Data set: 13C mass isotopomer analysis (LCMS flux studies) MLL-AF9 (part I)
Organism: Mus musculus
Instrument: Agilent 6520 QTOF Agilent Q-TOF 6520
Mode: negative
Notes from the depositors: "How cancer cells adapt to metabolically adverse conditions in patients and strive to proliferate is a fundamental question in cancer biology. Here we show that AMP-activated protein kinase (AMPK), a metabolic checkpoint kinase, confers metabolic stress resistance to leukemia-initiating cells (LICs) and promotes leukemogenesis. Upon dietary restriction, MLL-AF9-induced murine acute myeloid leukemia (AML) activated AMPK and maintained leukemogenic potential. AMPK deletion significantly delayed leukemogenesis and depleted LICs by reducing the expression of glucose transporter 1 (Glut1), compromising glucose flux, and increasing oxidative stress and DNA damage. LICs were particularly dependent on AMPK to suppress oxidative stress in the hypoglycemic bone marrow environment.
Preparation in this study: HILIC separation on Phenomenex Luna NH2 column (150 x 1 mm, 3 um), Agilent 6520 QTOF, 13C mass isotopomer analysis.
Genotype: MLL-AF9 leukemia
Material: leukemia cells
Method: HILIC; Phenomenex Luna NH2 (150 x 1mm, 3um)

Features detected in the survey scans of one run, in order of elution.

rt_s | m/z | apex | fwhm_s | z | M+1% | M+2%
551 | 185.055 | 1.2e3 | 14 | - | - | -
553 | 806.563 | 5.3e3 | 145 | - | - | -
553 | 838.523 | 3.4e3 | 42 | - | - | -
554 | 391.287 | 2.4e3 | 196 | - | - | -
554 | 130.992 | 1.4e3 | 113 | - | - | -
555 | 465.144 | 3.8e3 | 18 | - | - | -
556 | 271.098 | 2.5e3 | 136 | - | - | -
556 | 509.224 | 1.8e3 | 51 | - | - | -
556 | 839.537 | 1.6e3 | 7 | - | - | -
556 | 812.535 | 1.3e3 | 56 | - | - | -
557 | 584.526 | 1.3e3 | 29 | - | - | -
558 | 70.030 | 3.3e3 | 24 | - | - | -
559 | 280.983 | 1.4e3 | 12 | - | - | -
560 | 133.051 | 2.1e3 | 36 | - | - | -
560 | 763.572 | 1.4e3 | 10 | - | - | -
562 | 189.004 | 6.0e3 | 27 | - | - | -
562 | 191.001 | 2.6e3 | 28 | - | - | -
562 | 868.408 | 1.8e3 | 68 | - | - | -
563 | 164.037 | 2.6e3 | 33 | - | - | -
563 | 598.519 | 1.7e3 | 16 | 1 | 56 | -
563 | 816.562 | 1.3e3 | 7 | - | - | -
564 | 95.025 | 3.3e3 | 26 | - | - | -
564 | 407.157 | 1.3e3 | 110 | - | - | -
564 | 839.523 | 1.2e3 | 8 | - | - | -
565 | 189.084 | 1.4e3 | 26 | - | - | -
566 | 772.524 | 2.7e3 | 147 | - | - | -
566 | 215.032 | 1.6e3 | 26 | - | - | -
567 | 792.545 | 2.3e3 | 28 | - | - | -
567 | 256.059 | 2.0e3 | 22 | - | - | -
567 | 211.077 | 1.3e3 | 10 | - | - | -
568 | 767.557 | 1.3e3 | 8 | - | - | -
569 | 274.054 | 2.3e3 | 14 | - | - | -
569 | 185.056 | 1.4e3 | 14 | - | - | -
570 | 210.999 | 2.1e3 | 61 | - | - | -
570 | 344.146 | 1.7e3 | 45 | - | - | -
570 | 330.080 | 1.3e3 | 27 | - | - | -
571 | 176.049 | 1.6e3 | 51 | - | - | -
571 | 790.562 | 1.3e3 | 7 | 1 | 51 | -
571 | 466.152 | 1.3e3 | 8 | - | - | -
572 | 749.531 | 2.1e3 | 93 | - | - | -
